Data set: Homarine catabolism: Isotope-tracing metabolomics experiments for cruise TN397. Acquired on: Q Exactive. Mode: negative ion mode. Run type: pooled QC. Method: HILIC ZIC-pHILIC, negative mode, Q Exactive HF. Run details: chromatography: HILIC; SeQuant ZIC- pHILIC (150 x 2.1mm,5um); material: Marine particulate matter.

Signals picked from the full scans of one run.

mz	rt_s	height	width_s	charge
199.0620	319	4.7e4	4	-
79.9562	320	1.2e5	40	-
141.0006	320	9.2e4	47	-
200.0574	320	8.0e4	36	-
74.9896	320	7.9e4	14	-
160.0702	320	7.6e4	5	-
134.0543	320	7.0e4	18	-
93.0276	320	1.0e5	38	-
139.9372	320	7.0e4	84	-
97.0032	320	4.3e4	7	-
76.0028	321	1.9e5	5	-
139.0615	321	6.8e4	5	-
114.9350	321	6.2e4	5	-
101.0345	321	6.2e4	5	-
92.0130	321	5.8e4	17	-
164.0651	321	5.3e4	5	-
199.1699	321	4.8e4	7	-
149.0541	321	4.8e4	7	-
205.0728	321	4.5e4	15	-
109.9409	322	6.1e4	37	-
238.1278	323	6.8e4	36	-
91.0389	323	6.3e4	25	-
158.0546	324	4.3e4	14	-
129.0547	325	7.6e4	6	-
213.0736	326	1.2e5	6	-
200.0574	327	7.9e4	10	-
108.0322	327	7.5e4	30	-
114.9350	327	7.3e4	5	-
108.0442	327	6.6e4	10	-
106.0973	327	4.8e4	8	-
311.1692	327	4.3e4	10	-
248.7664	328	8.1e4	15	-
211.9122	328	6.0e4	9	-
94.9307	328	5.8e4	4	-
249.1775	328	5.4e4	11	-
95.9832	328	4.7e4	7	-
129.0298	328	4.1e4	14	-
230.1047	330	7.7e4	66	-
101.0345	331	7.9e4	44	-
147.0556	331	6.9e4	11	-
115.0503	332	1.2e5	17	-
154.0613	332	7.9e4	30	-
148.0702	332	5.2e4	12	-
215.1046	332	5.0e4	9	-
164.0571	332	4.5e4	8	-
164.0651	333	6.4e4	20	-
137.0540	333	5.7e4	5	-
241.0845	333	5.4e4	37	-
96.0192	334	6.8e4	12	-
78.9657	334	4.8e4	10	-
134.0714	335	3.5e5	23	-
117.0196	335	1.6e5	26	-
85.0032	335	6.1e4	9	-
97.0032	335	5.4e4	16	-
82.0480	335	4.4e4	30	-
61.1153	336	2.6e5	8	-
114.9351	336	8.4e4	12	-
207.0659	336	6.3e4	22	-
112.0142	336	5.6e4	6	-
179.0932	336	5.3e4	11	-
174.0666	337	1.3e5	31	-
134.8937	337	8.8e4	11	-
116.0343	337	7.5e4	41	-
122.0543	337	7.2e4	36	-
96.0444	337	7.1e4	76	-
134.0544	337	7.0e4	18	-
108.0444	337	6.9e4	28	-
199.1700	337	5.5e4	14	-
117.9277	337	5.3e4	13	-
135.0384	337	5.1e4	12	-
106.0196	337	4.5e4	11	-
215.0933	337	4.4e4	14	-
61.0049	338	9.9e4	7	-
216.0889	339	1.6e5	24	-
132.0194	339	6.5e4	49	-
159.0304	339	6.5e4	11	-
117.0910	339	6.3e4	14	-
119.0479	339	5.5e4	32	-
221.1546	339	5.0e4	16	-
134.0588	340	1.2e5	89	-
105.9824	340	8.0e4	30	-
164.0571	340	7.9e4	9	-
176.0572	340	7.8e4	59	-
178.0616	340	7.0e4	57	-
106.0969	340	6.8e4	6	-
129.0547	340	6.0e4	13	-
212.2358	340	4.6e4	4	-
249.1779	340	4.5e4	13	-
336.3277	341	5.7e4	51	-
205.1594	341	1.5e5	246	-
211.9119	341	7.4e4	27	-
194.9055	341	4.4e4	9	-
124.0196	342	5.4e4	24	-
160.0702	342	4.9e4	8	-
185.0827	343	1.4e5	91	-
119.0434	343	7.4e4	13	-
139.0615	343	7.0e4	35	-
205.0727	343	6.0e4	14	-
187.0983	343	5.6e4	10	-
199.0620	343	5.3e4	7	-
116.9334	343	4.3e4	6	-
226.1097	343	4.3e4	7	-
61.0271	344	1.1e5	15	-
101.0233	344	8.8e4	74	-
178.0728	344	7.5e4	38	-
114.0550	344	5.1e4	23	-
154.9466	344	5.0e4	25	-
112.0506	345	1.7e5	4	-
166.0616	345	1.6e5	16	-
126.0663	345	1.1e5	9	-
179.0568	345	1.0e5	61	-
99.0553	345	9.3e4	26	-
123.0302	345	8.7e4	26	-
176.0935	345	7.8e4	10	-
237.0893	345	7.8e4	45	-
152.0821	345	7.4e4	33	-
187.0814	345	6.5e4	15	-
131.0605	345	6.4e4	14	-
128.0343	345	6.3e4	41	-
103.0291	345	6.0e4	16	-
147.0556	345	5.9e4	7	-
149.0712	345	5.7e4	34	-
207.0882	345	5.6e4	9	-
92.0130	345	5.1e4	19	-
97.0509	345	4.7e4	14	-
218.1045	346	6.7e4	23	-
115.0056	346	6.3e4	35	-
170.0465	346	5.3e4	22	-
140.9854	348	9.2e4	13	-
96.0192	348	7.8e4	8	-
82.0480	348	5.5e4	36	-
165.0408	348	4.2e4	15	-
61.0040	350	1.0e5	34	-
223.0733	350	6.0e4	10	-
137.0539	350	5.2e4	7	-
61.0271	351	1.1e5	8	-
172.0508	351	5.1e4	6	-
114.9352	353	1.1e5	15	-
137.9396	354	3.4e5	305	-
117.0196	354	1.4e5	8	-
213.0891	354	1.3e5	18	-
61.0269	354	1.0e5	5	-
169.0513	354	9.8e4	61	-
110.0713	355	6.8e4	19	-
129.0449	355	6.8e4	9	-
176.0460	355	4.7e4	12	-
106.0200	355	4.2e4	6	-
182.0466	355	4.2e4	11	-
221.1544	356	5.1e4	10	-
147.0556	357	6.2e4	12	-
187.0982	357	4.6e4	7	-
131.0434	358	6.4e4	48	-
179.0933	358	5.7e4	12	-
226.9132	358	5.0e4	7	-
123.0302	358	4.3e4	5	-
213.0736	359	1.2e5	6	-
61.0048	359	8.5e4	20	-
82.9598	359	7.3e4	46	-
137.0540	359	6.6e4	10	-
248.7661	359	6.0e4	14	-
108.0322	359	5.9e4	20	-
124.0587	359	5.0e4	14	-
114.0549	359	4.9e4	12	-
311.1689	360	4.5e4	13	-
229.0844	360	4.4e4	14	-
114.9351	361	7.7e4	5	-
172.0702	361	5.3e4	7	-
122.0237	362	5.9e4	31	-
223.0734	362	5.1e4	14	-
178.0727	363	7.0e4	16	-
187.0813	363	4.8e4	5	-
83.0433	364	9.7e4	28	-
171.1383	364	5.9e4	20	-
152.0379	365	8.3e4	18	-
78.9656	365	5.1e4	44	-
213.0890	366	1.5e5	8	-
293.1762	366	1.1e5	12	-
239.1399	366	8.5e4	62	-
116.0342	366	6.9e4	22	-
106.0970	366	6.9e4	20	-
164.0570	366	5.9e4	25	-
85.0031	366	5.8e4	13	-
132.0386	366	5.0e4	13	-
141.0660	366	4.7e4	11	-
217.0845	366	4.7e4	6	-
226.9115	366	4.4e4	7	-
207.0881	366	4.2e4	5	-
136.0393	367	1.7e5	5	-
196.0624	367	8.5e4	24	-
119.0434	367	5.6e4	13	-
116.9334	367	4.9e4	4	-
149.0541	367	4.4e4	17	-
221.1543	369	5.9e4	8	-
176.0935	369	5.7e4	18	-
129.0548	369	5.1e4	16	-
215.1047	369	4.9e4	6	-
91.0389	370	3.9e5	16	-
109.9409	370	5.3e4	8	-
119.0478	370	5.2e4	10	-
157.0114	370	4.6e4	6	-
